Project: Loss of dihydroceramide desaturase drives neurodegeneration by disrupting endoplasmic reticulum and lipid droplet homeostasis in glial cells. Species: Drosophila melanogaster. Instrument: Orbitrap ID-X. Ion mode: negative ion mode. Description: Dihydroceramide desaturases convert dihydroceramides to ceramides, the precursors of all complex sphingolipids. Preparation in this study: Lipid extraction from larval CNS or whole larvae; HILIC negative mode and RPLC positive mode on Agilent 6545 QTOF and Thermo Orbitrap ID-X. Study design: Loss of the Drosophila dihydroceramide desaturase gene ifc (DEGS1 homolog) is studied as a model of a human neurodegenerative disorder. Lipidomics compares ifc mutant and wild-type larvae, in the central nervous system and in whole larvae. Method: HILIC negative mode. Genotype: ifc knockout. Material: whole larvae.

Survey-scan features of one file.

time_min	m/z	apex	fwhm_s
0.12	202.072	1.5e4	2
0.15	110.940	4.7e4	2
0.15	93.001	2.7e4	2
0.16	130.087	3.9e4	3
0.16	103.040	3.6e4	2
0.16	280.265	1.7e4	5
0.17	255.233	1.9e5	25
0.17	91.022	1.5e5	18
0.17	137.940	1.3e5	28
0.17	194.906	7.1e4	3
0.17	157.123	6.0e4	15
0.17	95.980	5.2e4	13
0.17	112.052	4.4e4	3
0.17	107.025	2.7e4	5
0.17	157.052	2.3e4	10
0.18	96.970	4.9e4	10
0.18	121.041	3.2e4	6
0.18	93.001	2.9e4	18
0.21	143.108	8.1e4	5
0.21	194.906	7.3e4	2
0.21	109.942	3.7e4	33
0.21	139.938	1.8e4	39
0.22	119.025	3.9e4	14
0.22	130.087	3.5e4	3
0.23	110.940	5.4e4	7
0.23	103.040	3.8e4	5
0.23	111.937	1.5e4	39
0.25	114.936	3.3e4	9
0.29	178.051	9.7e4	3
0.29	143.108	7.4e4	2
0.29	103.040	3.7e4	11
0.29	89.024	2.5e4	13
0.29	130.041	1.7e4	5
0.32	121.041	3.4e4	6
0.33	178.051	9.5e4	4
0.33	110.940	5.7e4	4
0.33	113.036	2.6e4	18
0.33	138.031	2.4e4	17
0.34	98.025	2.4e4	3
0.35	130.041	1.7e4	3
0.37	89.024	2.6e4	5
0.38	98.025	2.9e4	5
0.39	178.051	9.8e4	3
0.39	110.940	5.7e4	5
0.39	112.052	5.7e4	7
0.39	141.021	4.0e4	10
0.39	130.041	1.7e4	2
0.45	130.041	1.6e4	4
0.46	178.051	9.4e4	3
0.46	110.940	5.4e4	4
0.46	121.041	3.2e4	5
0.48	116.929	8.0e4	3
0.51	194.906	6.4e4	12
0.51	157.123	5.8e4	18
0.51	130.087	4.4e4	15
0.51	141.021	4.0e4	11
0.51	154.947	2.1e4	37
0.51	258.921	1.3e4	34
0.52	178.051	1.0e5	5
0.52	112.052	6.0e4	3
0.52	121.041	3.4e4	3
0.52	157.052	2.5e4	25
0.53	93.001	2.2e4	6
0.55	112.052	5.9e4	4
0.55	107.025	2.8e4	14
0.57	121.041	3.4e4	2
0.57	130.041	1.9e4	12
0.59	121.041	3.3e4	3
0.59	141.030	1.4e4	18
0.59	110.940	5.4e4	7
0.59	130.087	4.2e4	7
0.59	93.001	2.5e4	6
0.60	172.958	2.2e4	37
0.61	116.929	9.3e4	3
0.64	121.041	3.4e4	5
0.66	110.940	5.5e4	3
0.66	116.026	3.6e4	4
0.67	112.052	6.3e4	5
0.71	103.040	4.3e4	17
0.73	194.906	7.2e4	14
0.73	110.940	6.2e4	9
0.73	95.980	4.4e4	3
0.73	121.041	3.8e4	3
0.73	106.041	2.4e4	41
0.74	128.035	1.6e5	22
0.74	166.054	1.1e5	40
0.74	97.041	7.2e4	37
0.74	116.025	5.4e4	9
0.74	141.021	5.0e4	4
0.74	114.936	4.1e4	11
0.74	89.024	3.6e4	16
0.74	130.931	3.1e4	15
0.74	671.447	2.7e4	5
0.74	95.025	2.2e4	40
0.74	112.004	1.8e4	40
0.74	125.036	1.2e4	39
0.75	553.341	1.1e5	5
0.75	566.348	6.5e4	5
0.75	92.026	5.8e4	41
0.75	95.980	5.0e4	7
0.75	98.025	3.4e4	7
0.75	113.036	3.2e4	23
0.75	579.356	3.2e4	6
0.75	684.457	2.9e4	5
0.75	159.031	2.5e4	40
0.75	172.063	2.2e4	41
0.75	82.030	2.1e4	39
0.75	153.023	2.1e4	39
0.75	114.020	1.9e4	40
0.75	710.471	1.5e4	5
0.75	116.035	1.5e4	40
0.75	148.040	1.4e4	29
0.75	90.010	4.1e4	36
0.75	107.025	3.6e4	9
0.76	119.025	5.5e4	4
0.76	123.902	1.9e4	5
0.76	133.041	1.8e4	33
0.76	134.895	1.6e4	6
0.77	88.040	1.1e5	38
0.77	76.970	1.1e5	38
0.77	103.040	5.5e4	6
0.77	157.052	4.0e4	6
0.77	554.343	2.5e4	5
0.77	541.321	1.3e4	2
0.77	129.039	1.3e4	33
0.78	527.305	9.4e4	4
0.78	555.336	5.5e4	4
0.78	697.966	2.2e4	6
0.78	135.045	1.9e4	7
0.78	129.031	1.4e4	39
0.78	105.046	1.3e4	39
0.78	897.491	1.3e4	4
0.78	83.025	1.4e5	4
0.78	448.241	1.4e5	4
0.78	136.943	1.1e5	43
0.78	91.030	1.1e5	41
0.78	771.519	7.9e4	7
0.78	121.041	5.5e4	7
0.78	773.534	5.1e4	4
0.78	461.249	5.1e4	4
0.78	89.024	4.9e4	5
0.78	691.455	4.8e4	4
0.78	74.025	4.5e4	36
0.78	111.020	2.7e4	40
0.78	130.041	2.6e4	9
0.78	116.934	2.6e4	39
0.78	770.507	2.5e4	2
0.78	101.061	2.0e4	7
0.78	418.187	2.0e4	3
0.78	124.040	1.5e4	6
0.78	248.973	1.4e4	2
0.78	164.072	1.4e4	7
0.78	74.991	1.3e4	4
0.78	317.139	1.2e4	2
0.79	435.233	1.6e5	4
0.79	248.080	1.3e5	5
0.79	297.153	1.3e5	3
0.79	717.472	1.3e5	4
0.79	327.290	1.1e5	3
0.79	743.488	1.1e5	4
0.79	473.283	1.0e5	4
0.79	307.195	6.0e4	3
0.79	155.002	4.8e4	8
0.79	130.931	4.6e4	3
0.79	129.092	4.2e4	40
0.79	355.321	3.9e4	3
0.79	374.270	3.8e4	3
0.79	353.215	3.5e4	3
0.79	279.164	3.4e4	3
0.79	609.383	3.4e4	4
0.79	88.004	2.8e4	9
0.79	134.047	2.7e4	40
0.79	277.184	2.7e4	3
0.79	337.205	2.7e4	3
0.79	449.751	2.7e4	4
0.79	330.210	2.5e4	3
0.79	351.220	2.4e4	4
0.79	237.125	2.1e4	8
0.79	171.103	2.1e4	5
0.79	356.226	2.0e4	4
0.79	285.117	1.9e4	3
0.79	367.231	1.9e4	3
0.79	249.078	1.8e4	2
0.79	328.195	1.8e4	1
0.79	169.098	1.8e4	8
0.79	187.098	1.6e4	4
0.79	321.210	1.5e4	2
0.79	422.226	1.5e4	2
0.79	118.041	1.5e4	40
0.79	102.056	1.4e4	40
0.79	300.262	1.4e4	2
0.80	745.504	2.1e5	4
0.80	719.487	1.8e5	4
0.80	756.484	3.4e4	2
0.80	583.368	3.2e4	4
0.80	358.241	2.3e4	2
0.80	697.463	2.3e4	6
0.80	255.088	2.2e4	2
0.80	291.200	2.2e4	3
0.80	275.169	2.0e4	2
0.80	143.035	1.6e4	7
0.80	741.472	1.4e4	3
0.81	782.498	5.3e4	4
0.81	393.263	2.7e4	2
0.81	612.401	1.9e4	4
0.81	589.388	1.8e4	3
0.81	92.615	1.3e4	2
0.81	785.518	1.0e5	3
0.81	809.511	3.3e4	2
0.81	774.535	2.4e4	4
0.82	835.529	1.8e5	6
0.82	435.234	9.5e4	7
0.82	295.182	5.4e4	2
0.82	730.467	5.2e4	3
0.82	527.306	4.8e4	3
0.82	732.483	4.7e4	2
0.82	353.244	3.6e4	2
0.83	448.743	8.4e4	5
0.83	205.649	7.0e4	3
0.83	115.076	6.6e4	26
0.83	295.264	4.5e4	2
0.83	220.147	1.5e5	6
0.83	112.052	1.4e5	2
0.83	138.031	4.2e4	25
0.84	779.473	2.0e5	6
0.84	202.063	2.0e5	7
0.84	861.545	1.9e5	6
0.84	205.143	1.5e5	6
0.84	299.259	1.3e5	7
0.84	202.092	1.3e5	5
0.84	858.525	1.2e5	6
0.84	202.098	1.1e5	6
0.84	130.087	7.3e4	2
0.84	96.978	3.9e4	3
0.85	192.136	2.1e5	5
0.85	187.134	1.8e5	6
0.85	267.233	1.8e5	5
0.85	408.275	1.4e5	4
0.85	337.311	1.3e5	3
0.85	309.171	1.3e5	5
0.85	297.280	1.3e5	5
0.85	209.095	1.2e5	2
0.85	132.030	7.8e4	6
0.85	309.280	7.4e4	4
0.85	836.539	7.1e4	4
0.85	412.307	6.2e4	3
0.85	364.259	4.3e4	6
0.86	297.243	2.0e5	4
0.86	202.053	1.6e5	4
0.86	370.260	1.5e5	2
0.86	201.992	1.5e5	6
0.86	99.020	9.5e4	58
0.86	85.557	5.3e4	4
0.86	223.171	2.0e5	5
0.86	685.464	1.4e5	3
0.86	298.239	1.1e5	4
0.86	202.050	1.1e5	5
0.86	171.613	9.0e4	6
0.86	705.482	8.8e4	3
0.86	212.129	6.6e4	2
0.87	155.108	1.8e5	6
0.87	202.091	1.7e5	5
0.87	201.071	1.7e5	4
0.87	271.228	1.6e5	8
0.87	269.213	1.6e5	5
0.87	697.465	1.5e5	3
0.87	251.202	1.3e5	6
0.87	183.139	1.2e5	6
0.87	254.104	1.0e5	3
0.87	829.490	8.1e4	7
0.87	278.221	7.7e4	4
0.87	198.114	6.1e4	5
0.87	567.288	5.7e4	5
0.88	184.626	1.6e5	5
0.88	243.197	1.5e5	3
0.88	156.067	9.4e4	5
0.88	290.117	8.0e4	3
0.88	297.231	7.5e4	6
0.88	242.104	7.5e4	5
0.88	296.223	7.2e4	4
0.88	186.041	2.0e5	4
0.88	146.046	1.9e5	4
0.88	202.094	1.2e5	4
0.88	334.213	1.2e5	5
0.88	195.176	7.4e4	3
0.89	227.129	1.5e5	6
0.89	183.619	1.1e5	6
0.89	657.434	8.0e4	3
0.90	163.076	2.1e5	6
0.90	141.092	2.0e5	6
0.90	215.165	1.7e5	4
0.90	112.986	1.3e5	9
0.90	202.101	1.1e5	7
0.90	142.051	8.0e4	3
0.90	102.056	7.3e4	5
0.90	669.434	6.3e4	4
0.90	182.046	4.9e4	5
0.91	181.160	1.5e5	3
0.91	199.134	6.5e4	4
0.91	833.521	2.0e5	2
0.91	177.092	9.0e4	5
0.91	186.114	7.0e4	7
0.91	229.145	6.4e4	7
0.91	243.172	5.9e4	3
0.92	259.192	1.4e5	4
0.92	594.277	1.1e5	3
0.92	157.129	8.2e4	3
0.92	162.595	7.8e4	4
0.92	157.598	7.4e4	4
0.92	312.182	7.2e4	3
0.92	201.114	6.1e4	9
0.92	524.302	5.7e4	2
0.92	141.021	4.9e4	12
0.92	211.134	3.8e4	3
0.93	157.128	7.1e4	2
0.93	520.269	3.3e4	3
0.94	157.127	1.1e5	6
0.94	176.613	9.7e4	3
0.94	145.087	8.7e4	10
0.94	74.025	6.3e4	9
0.94	92.025	5.0e4	6
0.94	109.942	3.3e4	7
0.94	106.041	3.1e4	4
0.94	82.030	3.0e4	3
0.94	217.108	2.3e4	10
0.94	258.179	2.3e4	3
0.94	169.098	2.0e4	7
0.95	571.290	1.2e5	3
0.95	231.160	9.9e4	5
0.95	229.156	9.8e4	4
0.95	171.012	8.2e4	4
0.95	197.107	6.8e4	3
0.95	175.098	4.6e4	5
0.95	213.113	3.2e4	4
0.95	95.025	2.7e4	3
0.95	181.124	1.8e4	3
0.96	93.010	1.9e5	4
0.96	317.126	3.8e4	4
0.96	139.938	1.6e4	16
0.96	214.109	1.6e5	4
0.96	83.025	1.3e5	8
0.96	257.176	1.1e5	5
0.96	183.103	9.3e4	6
0.96	155.071	2.8e4	8
0.96	286.166	2.5e4	4
0.96	130.041	1.7e4	2
0.96	205.108	1.6e4	4
0.96	132.929	1.5e4	3
0.97	716.526	1.5e5	6
0.97	173.082	9.0e4	6
0.97	738.509	8.0e4	3
0.97	228.161	6.3e4	5
0.97	172.106	3.8e4	6
0.97	128.084	3.7e4	4
0.97	201.150	3.7e4	5
0.97	267.081	2.0e4	3
0.98	189.113	1.1e5	5
0.98	202.108	6.4e4	4
0.98	155.002	4.1e4	21
0.98	543.259	3.5e4	5
0.98	237.125	3.2e4	5
0.98	139.076	2.7e4	4
0.98	113.061	2.4e4	8
0.98	154.087	1.3e4	8
0.98	740.525	1.3e5	5
0.98	742.538	1.2e5	6
0.98	172.098	8.2e4	6
0.98	255.160	5.0e4	4
0.98	196.099	4.5e4	5
0.98	230.140	3.9e4	5
0.98	174.086	3.5e4	4
0.98	244.119	2.9e4	3
0.98	167.108	2.8e4	5
0.98	413.240	2.1e4	3
0.98	298.141	2.1e4	6
0.98	74.991	2.0e4	6
0.98	132.069	1.3e4	3
0.99	687.481	1.5e5	4
0.99	185.118	1.3e5	9
0.99	660.461	1.2e5	3
0.99	203.129	5.9e4	10
0.99	95.980	5.3e4	20
0.99	370.223	2.4e4	2
0.99	710.476	2.4e4	5
0.99	698.297	1.9e4	5
1.00	96.978	3.7e4	5
1.00	551.396	3.4e4	2
1.00	695.313	1.3e4	3
1.01	135.045	1.1e5	5
1.01	199.098	5.1e4	9
1.01	159.066	3.8e4	9
1.01	202.101	3.5e4	5
1.01	632.431	2.7e4	5
1.01	148.040	2.4e4	15
1.01	127.040	1.7e4	7
1.01	555.426	1.6e4	6
1.01	349.178	1.6e4	3
1.01	128.035	2.0e5	4
1.01	715.514	2.0e5	3
1.01	202.072	2.0e5	3
